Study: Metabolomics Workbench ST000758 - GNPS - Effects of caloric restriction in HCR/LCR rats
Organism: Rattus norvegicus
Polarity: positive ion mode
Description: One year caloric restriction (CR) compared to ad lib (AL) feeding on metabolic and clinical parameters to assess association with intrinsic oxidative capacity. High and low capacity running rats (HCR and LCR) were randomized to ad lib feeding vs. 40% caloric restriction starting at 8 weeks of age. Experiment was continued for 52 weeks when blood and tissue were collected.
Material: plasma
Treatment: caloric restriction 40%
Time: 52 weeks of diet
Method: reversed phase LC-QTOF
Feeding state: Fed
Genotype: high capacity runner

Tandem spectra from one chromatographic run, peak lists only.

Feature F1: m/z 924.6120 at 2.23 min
195.121 <307> / 377.325 <546> /
394.352 <1000> / 487.277 <30> /
531.277 <44> / 546.351 <140> /
924.621 <97>

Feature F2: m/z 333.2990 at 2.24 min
89.061 <696> / 95.089 <391> /
151.096 <1000> / 277.212 <267> /
297.232 <461> / 316.193 <476> /
316.277 <571> / 323.234 <385> /
324.237 <385> / 333.296 <586>

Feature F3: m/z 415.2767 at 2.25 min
119.085 <26> / 295.194 <1000> /
313.205 <415> / 331.214 <52> /
355.215 <269> / 355.252 <23> /
373.228 <79> / 415.278 <306>

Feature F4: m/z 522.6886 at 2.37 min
86.104 <68> / 104.108 <116> /
104.118 <38> / 124.998 <105> /
184.073 <1000> / 185.074 <22> /
256.091 <26> / 339.287 <75> /
504.345 <474> / 506.370 <74>

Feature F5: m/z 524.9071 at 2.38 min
86.099 <69> / 104.109 <260> /
125.001 <104> / 184.073 <1000> /
185.076 <42> / 258.110 <37> /
341.304 <82> / 506.358 <454> /
507.363 <80> / 522.690 <42>

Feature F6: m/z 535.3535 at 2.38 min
104.109 <107> / 184.074 <111> /
341.305 <57> / 487.276 <272> /
490.317 <78> / 505.816 <41> /
506.358 <204> / 508.324 <47> /
524.368 <686> / 535.353 <1000>

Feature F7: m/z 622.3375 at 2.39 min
104.108 <42> / 162.948 <14> /
184.073 <113> / 236.985 <13> /
447.214 <30> / 459.217 <26> /
503.243 <27> / 506.291 <89> /
562.315 <105> / 622.337 <1000>

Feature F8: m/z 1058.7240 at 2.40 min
487.279 <8> / 506.356 <10> /
524.369 <77> / 525.372 <11> /
538.386 <8> / 546.350 <36> /
797.038 <9> / 1047.729 <285> /
1048.737 <27> / 1058.715 <1000>

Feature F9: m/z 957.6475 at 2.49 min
104.107 <50> / 487.275 <64> /
524.370 <95> / 546.351 <300> /
547.360 <94> / 567.230 <50> /
816.038 <68> / 816.510 <83> /
939.578 <53> / 957.642 <1000>

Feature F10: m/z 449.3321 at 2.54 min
59.063 <1000> / 345.223 <34> /
431.351 <154>

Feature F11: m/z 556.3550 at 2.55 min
104.108 <191> / 373.100 <68> /
373.321 <77> / 497.320 <714> /
526.813 <86> / 532.371 <96> /
539.265 <67> / 539.325 <111> /
554.629 <83> / 556.355 <1000>

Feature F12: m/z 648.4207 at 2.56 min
104.108 <6> / 184.073 <191> /
532.313 <6> / 588.330 <13> /
648.420 <1000>

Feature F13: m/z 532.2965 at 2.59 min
119.086 <1000> / 120.089 <305> /
133.065 <146> / 263.127 <106> /
264.128 <101> / 307.117 <94> /
308.123 <74> / 383.330 <667> /
398.204 <150> / 412.187 <134>

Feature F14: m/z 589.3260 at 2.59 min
59.063 <162> / 589.329 <1000>

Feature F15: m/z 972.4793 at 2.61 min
525.179 <32> / 581.242 <191> /
637.303 <1000> / 638.311 <67> /
654.330 <370> / 655.332 <21> /
972.481 <193>

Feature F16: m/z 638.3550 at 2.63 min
337.024 <74> / 338.028 <42> /
393.086 <70> / 394.090 <56> /
470.121 <43> / 525.179 <95> /
526.182 <284> / 581.241 <168> /
582.244 <1000> / 621.306 <63>

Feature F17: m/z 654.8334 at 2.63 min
337.024 <107> / 393.086 <111> /
469.116 <75> / 525.177 <283> /
526.181 <44> / 581.240 <784> /
582.245 <191> / 635.260 <26> /
637.301 <1000> / 638.308 <496>

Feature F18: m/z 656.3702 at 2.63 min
394.089 <21> / 526.182 <54> /
527.184 <93> / 582.244 <136> /
583.247 <364> / 638.307 <59> /
639.308 <1000>

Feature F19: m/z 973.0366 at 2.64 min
525.179 <35> / 581.241 <203> /
582.245 <96> / 637.302 <1000> /
638.307 <640> / 639.310 <35> /
654.331 <338> / 655.335 <202>

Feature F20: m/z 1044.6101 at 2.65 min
195.122 <62> / 391.286 <61> /
391.341 <142> / 408.367 <269> /
581.242 <96> / 637.303 <1000> /
638.308 <24> / 654.329 <386> /
974.928 <47> / 1044.610 <205>

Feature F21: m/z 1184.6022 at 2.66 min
119.086 <25> / 397.200 <45> /
411.180 <24> / 531.272 <1000> /
548.300 <113> / 637.302 <72> /
654.327 <24> / 1184.594 <418>

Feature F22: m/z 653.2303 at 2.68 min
184.073 <171> / 337.023 <23> /
525.180 <81> / 580.225 <22> /
581.240 <366> / 592.837 <32> /
635.281 <39> / 636.289 <983> /
637.303 <1000> / 638.298 <52>

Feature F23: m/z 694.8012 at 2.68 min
59.063 <158> / 184.071 <62> /
525.175 <104> / 579.532 <197> /
581.242 <509> / 637.305 <1000> /
656.280 <280> / 665.283 <118> /
686.285 <487> / 694.802 <899>

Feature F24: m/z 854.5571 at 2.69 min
184.073 <119> / 581.238 <21> /
637.300 <88> / 638.300 <18> /
654.323 <43> / 735.268 <29> /
794.318 <16> / 818.524 <107> /
836.538 <269> / 854.549 <1000>

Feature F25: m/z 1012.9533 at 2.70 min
376.316 <230> / 581.247 <30> /
637.301 <174> / 638.300 <24> /
654.344 <29> / 735.273 <57> /
974.423 <1000> / 974.924 <184> /
983.423 <31> / 1012.950 <287>

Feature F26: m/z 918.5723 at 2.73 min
282.279 <37> / 525.181 <26> /
581.241 <241> / 637.305 <1000> /
900.606 <25> / 918.575 <962>

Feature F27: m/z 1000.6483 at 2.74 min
151.096 <345> / 347.317 <466> /
364.342 <1000> / 637.310 <100> /
654.333 <31> / 1000.636 <433>

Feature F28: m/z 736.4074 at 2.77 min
83.087 <19> / 100.112 <82> /
184.070 <65> / 533.275 <14> /
649.419 <19> / 676.291 <27> /
676.343 <44> / 677.381 <33> /
719.465 <35> / 736.405 <1000>

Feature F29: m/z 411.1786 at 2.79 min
59.063 <331> / 133.066 <458> /
149.023 <323> / 150.023 <179> /
369.192 <234> / 393.370 <145> /
394.221 <142> / 394.234 <263> /
394.278 <145> / 411.177 <1000>

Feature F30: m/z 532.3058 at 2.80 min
119.085 <1000> / 120.089 <382> /
133.064 <179> / 134.067 <63> /
263.128 <107> / 264.131 <116> /
397.199 <75> / 398.204 <184> /
412.183 <106> / 473.297 <114>

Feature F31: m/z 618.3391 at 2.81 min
88.077 <36> / 88.113 <1000> /
119.085 <53> / 307.127 <21> /
411.181 <47> / 531.270 <256> /
616.382 <29>

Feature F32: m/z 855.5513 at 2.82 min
184.072 <81> / 185.074 <30> /
325.273 <67> / 553.254 <130> /
753.275 <28> / 819.544 <22> /
819.592 <18> / 837.547 <239> /
838.474 <22> / 855.553 <1000>

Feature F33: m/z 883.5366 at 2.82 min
184.074 <97> / 353.230 <378> /
551.469 <20> / 553.255 <1000> /
553.336 <24> / 661.411 <22> /
829.555 <97> / 847.527 <24> /
847.559 <206> / 865.580 <407>

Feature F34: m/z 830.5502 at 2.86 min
184.073 <130> / 531.276 <7> /
620.391 <14> / 712.451 <29> /
776.520 <11> / 794.531 <80> /
812.535 <306> / 830.550 <1000>

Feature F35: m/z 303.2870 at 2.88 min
89.062 <497> / 96.975 <104> /
107.067 <872> / 183.031 <285> /
250.143 <1000> / 303.282 <184>

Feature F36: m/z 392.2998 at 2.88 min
57.072 <21> / 71.088 <36> /
113.133 <26> / 121.029 <21> /
149.023 <1000> / 150.026 <507> /
167.033 <143> / 168.036 <70> /
279.159 <36> / 280.161 <60>

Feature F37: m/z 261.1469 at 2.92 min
98.976 <1000> / 140.005 <466> /
141.003 <584> / 141.046 <234> /
158.994 <279> / 160.000 <485> /
177.009 <393> / 178.008 <197> /
201.029 <209> / 220.022 <219>

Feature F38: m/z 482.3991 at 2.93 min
89.061 <58> / 133.086 <94> /
177.112 <53> / 184.076 <36> /
283.172 <444> / 297.084 <69> /
419.383 <27> / 465.146 <48> /
465.382 <178> / 482.405 <1000>

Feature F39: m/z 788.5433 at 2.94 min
184.073 <125> / 415.293 <5> /
728.473 <14> / 752.526 <9> /
770.527 <117> / 788.536 <1000>

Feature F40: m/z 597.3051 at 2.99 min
59.062 <133> / 119.085 <19> /
269.133 <28> / 403.209 <160> /
455.137 <156> / 473.146 <23> /
537.281 <340> / 555.304 <31> /
562.409 <18> / 597.309 <1000>

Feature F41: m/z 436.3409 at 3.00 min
149.024 <659> / 184.072 <203> /
195.126 <211> / 229.002 <191> /
365.313 <289> / 383.329 <197> /
391.289 <1000> / 401.338 <429> /
419.315 <464> / 419.345 <284>

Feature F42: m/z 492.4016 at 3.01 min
102.129 <1000> / 251.046 <188> /
307.109 <269> / 320.331 <247> /
325.217 <90> / 338.339 <135> /
363.174 <480> / 419.236 <433> /
474.326 <116> / 475.295 <653>

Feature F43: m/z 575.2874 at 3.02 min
223.055 <46> / 271.208 <35> /
279.115 <88> / 321.028 <95> /
335.178 <160> / 377.086 <194> /
433.152 <1000> / 451.163 <72> /
516.302 <51> / 575.290 <114>

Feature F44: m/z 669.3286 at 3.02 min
181.025 <25> / 219.175 <20> /
279.091 <26> / 283.107 <37> /
313.122 <52> / 369.184 <116> /
557.205 <139> / 609.243 <23> /
613.265 <350> / 669.326 <1000>

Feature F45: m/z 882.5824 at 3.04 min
184.073 <139> / 538.285 <35> /
660.407 <25> / 698.488 <23> /
699.523 <24> / 828.560 <190> /
846.560 <384> / 864.569 <529> /
865.525 <21> / 882.581 <1000>

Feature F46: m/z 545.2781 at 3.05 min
98.983 <25> / 165.031 <50> /
183.041 <154> / 229.002 <362> /
361.082 <21> / 379.106 <119> /
383.250 <22> / 425.257 <37> /
435.167 <1000> / 545.279 <400>

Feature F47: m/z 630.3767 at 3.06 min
100.113 <206> / 119.084 <142> /
263.126 <43> / 357.072 <74> /
367.333 <70> / 371.093 <50> /
383.335 <39> / 397.195 <86> /
531.271 <529> / 630.378 <1000>

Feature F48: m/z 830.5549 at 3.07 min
184.072 <110> / 531.271 <57> /
548.303 <11> / 594.389 <15> /
776.520 <7> / 794.524 <51> /
795.541 <8> / 812.536 <255> /
827.973 <7> / 830.549 <1000>

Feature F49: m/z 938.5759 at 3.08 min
119.085 <41> / 149.023 <20> /
263.132 <23> / 391.283 <138> /
397.199 <57> / 411.182 <24> /
531.272 <1000> / 548.297 <85> /
938.572 <224>

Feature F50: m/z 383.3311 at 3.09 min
81.072 <14> / 157.104 <15> /
247.246 <12> / 309.204 <22> /
323.226 <278> / 324.234 <13> /
341.237 <109> / 359.242 <17> /
365.311 <17> / 383.331 <1000>

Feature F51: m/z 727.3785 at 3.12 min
309.209 <54> / 323.225 <218> /
341.235 <126> / 383.250 <90> /
443.267 <161> / 607.494 <417> /
625.505 <51> / 667.515 <1000> /
685.526 <53> / 727.386 <114>

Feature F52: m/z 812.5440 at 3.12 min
184.074 <150> / 646.403 <18> /
684.479 <7> / 753.460 <11> /
776.520 <169> / 794.531 <299> /
809.930 <9> / 812.542 <1000>

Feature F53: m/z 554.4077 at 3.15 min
184.072 <103> / 185.074 <50> /
223.062 <102> / 266.997 <67> /
281.051 <80> / 355.069 <248> /
371.100 <349> / 536.388 <72> /
537.148 <52> / 554.408 <1000>

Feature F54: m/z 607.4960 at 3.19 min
219.172 <82> / 295.197 <19> /
323.225 <788> / 341.237 <362> /
359.264 <38> / 434.744 <23> /
435.257 <106> / 478.319 <27> /
478.336 <27> / 607.495 <1000>

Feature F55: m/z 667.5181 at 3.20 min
309.208 <135> / 323.225 <156> /
327.220 <65> / 341.236 <76> /
359.245 <7> / 383.245 <42> /
607.495 <186> / 625.505 <28> /
665.403 <10> / 667.517 <1000>

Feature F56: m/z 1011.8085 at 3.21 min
309.209 <40> / 383.246 <20> /
401.257 <20> / 635.490 <31> /
653.500 <39> / 667.517 <961> /
685.528 <42> / 727.534 <143> /
951.788 <26> / 1011.809 <1000>

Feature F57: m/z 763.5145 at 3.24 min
309.207 <64> / 327.220 <69> /
383.246 <35> / 401.253 <66> /
419.212 <36> / 419.347 <39> /
635.487 <115> / 653.498 <135> /
727.534 <219> / 763.511 <1000>

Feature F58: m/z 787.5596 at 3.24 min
184.073 <66> / 309.209 <181> /
327.219 <80> / 383.247 <102> /
401.253 <68> / 443.266 <1000> /
635.490 <101> / 653.495 <126> /
667.518 <468> / 727.538 <518>

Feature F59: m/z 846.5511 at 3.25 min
184.072 <113> / 279.124 <15> /
551.233 <39> / 634.404 <27> /
646.407 <36> / 695.273 <26> /
810.526 <27> / 828.533 <141> /
829.343 <215> / 846.551 <1000>

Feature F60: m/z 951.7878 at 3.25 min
309.210 <41> / 323.225 <40> /
327.218 <23> / 341.235 <24> /
607.496 <114> / 667.515 <1000> /
685.531 <54> / 891.762 <91> /
951.785 <292>

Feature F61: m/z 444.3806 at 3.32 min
59.063 <477> / 309.213 <86> /
310.214 <140> / 324.227 <262> /
341.243 <96> / 342.244 <179> /
384.256 <120> / 427.309 <101> /
427.372 <101> / 444.380 <1000>

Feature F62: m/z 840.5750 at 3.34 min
184.072 <276> / 449.334 <24> /
450.339 <23> / 674.421 <27> /
777.455 <30> / 804.547 <694> /
822.555 <1000>

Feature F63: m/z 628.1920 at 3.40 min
297.086 <270> / 341.016 <488> /
355.068 <780> / 371.102 <1000> /
426.760 <243> / 429.088 <308> /
445.118 <533> / 587.231 <887> /
593.138 <229> / 628.188 <791>

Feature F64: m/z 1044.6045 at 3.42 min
391.286 <27> / 637.303 <1000> /
654.331 <664> / 1044.611 <146>

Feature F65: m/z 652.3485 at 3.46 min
88.113 <165> / 384.332 <27> /
590.350 <28> / 599.421 <25> /
599.470 <24> / 617.461 <21> /
635.287 <56> / 635.360 <27> /
635.425 <24> / 652.349 <1000>

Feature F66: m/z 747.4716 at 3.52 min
177.093 <78> / 184.074 <290> /
413.263 <129> / 506.198 <269> /
562.255 <230> / 618.314 <733> /
674.364 <129> / 674.385 <183> /
729.522 <1000> / 730.443 <185>

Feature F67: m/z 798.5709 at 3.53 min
149.023 <107> / 167.034 <33> /
184.073 <192> / 261.146 <20> /
279.158 <49> / 391.283 <638> /
408.311 <24> / 762.554 <22> /
780.551 <1000>

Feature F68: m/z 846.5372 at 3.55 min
184.073 <130> / 620.376 <6> /
787.480 <10> / 787.507 <7> /
788.541 <48> / 812.546 <6> /
828.533 <132> / 829.344 <7> /
829.578 <6> / 846.540 <1000>

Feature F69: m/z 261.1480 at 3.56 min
98.976 <1000> / 99.978 <302> /
140.000 <168> / 158.997 <378> /
159.034 <130> / 159.998 <321> /
201.027 <256> / 201.061 <157> /
220.054 <109> / 226.184 <138>

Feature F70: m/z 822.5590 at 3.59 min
184.073 <182> / 639.482 <24> /
786.531 <37> / 804.548 <894> /
822.556 <1000>

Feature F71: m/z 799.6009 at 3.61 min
149.023 <55> / 184.073 <164> /
185.076 <23> / 279.158 <20> /
391.284 <203> / 392.287 <171> /
763.540 <25> / 781.555 <1000>

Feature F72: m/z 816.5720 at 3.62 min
184.073 <141> / 716.483 <10> /
780.547 <23> / 781.326 <8> /
798.561 <265> / 799.318 <6> /
816.572 <1000>

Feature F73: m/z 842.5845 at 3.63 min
184.073 <122> / 185.075 <14> /
659.479 <12> / 674.422 <11> /
674.454 <9> / 716.474 <10> /
783.469 <19> / 806.559 <210> /
824.570 <331> / 842.582 <1000>

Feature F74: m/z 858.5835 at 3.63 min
184.073 <126> / 648.418 <6> /
662.442 <9> / 740.477 <28> /
804.555 <19> / 822.561 <85> /
840.570 <274> / 855.828 <7> /
858.583 <1000>

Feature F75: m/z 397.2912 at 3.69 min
149.023 <176> / 150.027 <123> /
173.042 <157> / 285.168 <130> /
323.227 <170> / 337.240 <237> /
341.239 <92> / 355.251 <115> /
380.214 <106> / 397.297 <1000>

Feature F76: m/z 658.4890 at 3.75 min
133.063 <30> / 133.087 <9> /
177.090 <205> / 369.357 <18> /
459.264 <31> / 598.286 <9> /
623.410 <9> / 656.376 <12> /
656.411 <9> / 658.486 <1000>

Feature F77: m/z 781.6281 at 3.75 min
381.295 <1000> / 423.324 <33> /
763.556 <23> / 781.624 <121>

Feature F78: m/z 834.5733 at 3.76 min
219.176 <33> / 576.269 <84> /
632.330 <98> / 660.397 <63> /
688.393 <72> / 716.460 <32> /
761.481 <146> / 772.527 <33> /
817.545 <1000> / 834.571 <459>

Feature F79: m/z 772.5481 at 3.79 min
184.073 <237> / 754.536 <1000> /
772.545 <643>

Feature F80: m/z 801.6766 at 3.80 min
184.073 <278> / 391.283 <49> /
392.285 <88> / 393.288 <81> /
401.191 <60> / 401.341 <974> /
633.430 <103> / 765.559 <608> /
783.568 <1000> / 801.672 <50>

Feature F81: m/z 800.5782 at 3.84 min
149.023 <32> / 184.073 <220> /
185.076 <24> / 391.284 <90> /
392.285 <134> / 393.290 <76> /
632.421 <75> / 764.556 <263> /
782.563 <1000> / 800.573 <984>

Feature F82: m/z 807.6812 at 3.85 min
184.069 <196> / 407.353 <193> /
417.370 <70> / 425.360 <252> /
647.324 <49> / 747.486 <85> /
789.505 <62> / 789.555 <424> /
790.512 <49> / 807.677 <1000>

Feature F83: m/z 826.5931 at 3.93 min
184.072 <165> / 436.342 <26> /
658.446 <81> / 790.572 <311> /
808.580 <613> / 826.584 <1000>

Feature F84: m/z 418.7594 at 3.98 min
317.181 <549> / 319.194 <1000> /
335.185 <171> / 335.207 <114> /
337.208 <229> / 383.337 <408> /
401.344 <125> / 401.358 <150> /
409.754 <332> / 418.760 <472>

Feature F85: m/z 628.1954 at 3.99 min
223.064 <216> / 266.999 <145> /
281.050 <164> / 297.082 <102> /
341.020 <134> / 355.069 <868> /
371.101 <1000> / 429.089 <141> /
445.123 <236> / 628.195 <617>

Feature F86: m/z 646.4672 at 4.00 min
147.116 <25> / 161.132 <34> /
184.071 <31> / 189.165 <25> /
369.351 <1000> / 370.355 <28> /
383.332 <26> / 611.421 <62> /
629.443 <110> / 646.466 <411>

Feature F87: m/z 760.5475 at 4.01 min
184.073 <229> / 742.536 <1000> /
760.546 <611>

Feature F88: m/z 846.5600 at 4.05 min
184.073 <152> / 663.506 <16> /
787.489 <21> / 788.549 <16> /
810.585 <16> / 828.553 <679> /
846.562 <1000>

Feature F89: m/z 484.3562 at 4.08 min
175.015 <117> / 231.078 <161> /
355.204 <353> / 411.266 <1000> /
467.325 <66> / 484.357 <141>

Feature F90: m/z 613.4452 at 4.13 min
59.063 <48> / 287.277 <82> /
339.149 <67> / 366.323 <46> /
368.331 <147> / 369.348 <1000> /
383.326 <95> / 384.334 <59> /
413.265 <107> / 596.423 <79>

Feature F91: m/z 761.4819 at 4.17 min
179.107 <38> / 184.071 <17> /
219.174 <776> / 688.394 <28> /
743.539 <68> / 744.458 <102> /
761.483 <1000>

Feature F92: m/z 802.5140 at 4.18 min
59.063 <22> / 184.073 <246> /
185.075 <43> / 369.352 <27> /
383.329 <31> / 619.494 <56> /
743.481 <34> / 767.548 <26> /
784.576 <1000>

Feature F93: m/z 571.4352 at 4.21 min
370.347 <26> / 383.330 <1000> /
384.333 <291> / 413.262 <86> /
467.234 <85> / 485.241 <41> /
494.389 <34> / 554.392 <58> /
571.436 <170>

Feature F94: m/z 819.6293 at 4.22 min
184.073 <496> / 185.076 <68> /
429.236 <37> / 636.465 <34> /
760.460 <52> / 801.582 <1000>

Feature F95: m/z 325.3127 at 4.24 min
55.059 <85> / 57.084 <58> /
69.072 <223> / 100.114 <153> /
121.103 <169> / 151.142 <142> /
180.177 <876> / 208.169 <1000> /
226.178 <288> / 308.260 <741>

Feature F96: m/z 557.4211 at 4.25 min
59.063 <47> / 161.137 <60> /
189.074 <43> / 229.190 <47> /
299.280 <54> / 369.352 <855> /
372.239 <81> / 383.323 <205> /
540.465 <219> / 557.428 <1000>

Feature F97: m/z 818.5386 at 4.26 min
184.073 <544> / 635.464 <31> /
718.498 <38> / 759.457 <42> /
800.578 <1000>

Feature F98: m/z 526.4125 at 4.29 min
89.062 <26> / 133.065 <54> /
136.063 <16> / 177.091 <557> /
184.070 <26> / 327.168 <16> /
327.195 <214> / 491.371 <49> /
509.404 <33> / 526.415 <1000>

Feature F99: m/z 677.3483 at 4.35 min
59.061 <67> / 309.094 <53> /
369.347 <19> / 370.361 <29> /
616.173 <50> / 617.156 <105> /
617.184 <448> / 617.356 <38> /
675.178 <39> / 677.342 <1000>

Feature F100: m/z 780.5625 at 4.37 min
184.073 <36> / 383.327 <5> /
579.500 <11> / 597.503 <166> /
721.498 <147> / 762.545 <11> /
778.044 <6> / 778.082 <12> /
780.568 <1000>

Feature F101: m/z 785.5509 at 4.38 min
184.074 <203> / 478.318 <59> /
518.327 <63> / 613.480 <128> /
737.481 <189> / 756.558 <655> /
767.549 <265> / 774.561 <286> /
776.546 <99> / 785.556 <1000>

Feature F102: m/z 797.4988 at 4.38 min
184.074 <97> / 613.482 <129> /
614.484 <718> / 737.475 <101> /
738.477 <1000> / 779.541 <337>

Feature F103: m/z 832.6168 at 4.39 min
184.074 <186> / 756.554 <1000> /
774.564 <750> / 782.564 <42> /
800.584 <83> / 814.563 <87>

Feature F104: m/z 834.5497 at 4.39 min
184.073 <330> / 219.174 <133> /
369.354 <121> / 737.465 <119> /
757.540 <144> / 758.566 <1000> /
776.572 <738> / 796.546 <312> /
816.543 <313> / 816.595 <317>

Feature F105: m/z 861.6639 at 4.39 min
184.075 <138> / 756.551 <1000> /
774.562 <812> / 802.469 <30> /
830.483 <32> / 843.566 <34> /
843.592 <41> / 861.655 <69>

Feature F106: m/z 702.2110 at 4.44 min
281.050 <135> / 312.326 <253> /
341.018 <201> / 355.070 <485> /
369.354 <191> / 371.101 <507> /
429.088 <359> / 445.118 <368> /
667.173 <102> / 702.213 <1000>

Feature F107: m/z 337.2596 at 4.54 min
59.059 <31> / 179.178 <82> /
279.090 <102> / 337.258 <1000>

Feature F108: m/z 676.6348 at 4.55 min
303.305 <63> / 304.309 <57> /
321.316 <130> / 322.319 <125> /
338.342 <1000> / 339.346 <1000>

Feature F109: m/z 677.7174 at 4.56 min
303.304 <30> / 304.309 <48> /
305.312 <24> / 321.316 <63> /
322.318 <133> / 323.321 <55> /
338.342 <539> / 339.345 <1000> /
340.348 <517>

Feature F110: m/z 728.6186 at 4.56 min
113.133 <42> / 149.023 <299> /
167.034 <99> / 261.146 <63> /
279.158 <101> / 391.283 <1000>

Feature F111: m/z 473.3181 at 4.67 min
147.021 <116> / 165.031 <49> /
229.002 <47> / 305.032 <66> /
305.131 <41> / 361.096 <114> /
361.191 <121> / 417.159 <1000> /
417.255 <55> / 473.314 <93>

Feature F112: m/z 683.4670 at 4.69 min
279.114 <20> / 336.181 <27> /
455.124 <20> / 509.195 <22> /
510.189 <103> / 511.194 <131> /
566.246 <61> / 567.253 <154> /
622.315 <190> / 623.315 <1000>

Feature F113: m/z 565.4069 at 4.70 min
215.143 <44> / 223.052 <213> /
241.062 <30> / 271.204 <62> /
279.114 <162> / 297.122 <31> /
335.176 <79> / 397.060 <60> /
453.121 <294> / 509.186 <1000>

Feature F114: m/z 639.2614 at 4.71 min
335.177 <106> / 336.181 <125> /
453.123 <103> / 454.126 <135> /
509.185 <239> / 510.188 <337> /
565.247 <132> / 566.250 <441> /
621.310 <124> / 622.311 <1000>

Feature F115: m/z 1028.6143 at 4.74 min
391.282 <21> / 509.184 <52> /
565.246 <83> / 621.309 <1000> /
638.335 <342> / 1028.608 <128>

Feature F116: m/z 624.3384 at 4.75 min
280.117 <145> / 369.352 <267> /
454.128 <114> / 455.127 <248> /
456.132 <243> / 510.188 <153> /
511.192 <649> / 512.192 <1000> /
567.252 <237> / 568.256 <868>

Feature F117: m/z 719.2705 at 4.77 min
184.073 <107> / 231.014 <19> /
369.351 <50> / 599.359 <32> /
617.371 <47> / 659.378 <43> /
659.432 <19> / 677.272 <31> /
701.561 <18> / 719.278 <1000>

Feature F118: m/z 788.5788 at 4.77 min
184.073 <199> / 770.568 <1000> /
788.577 <520>
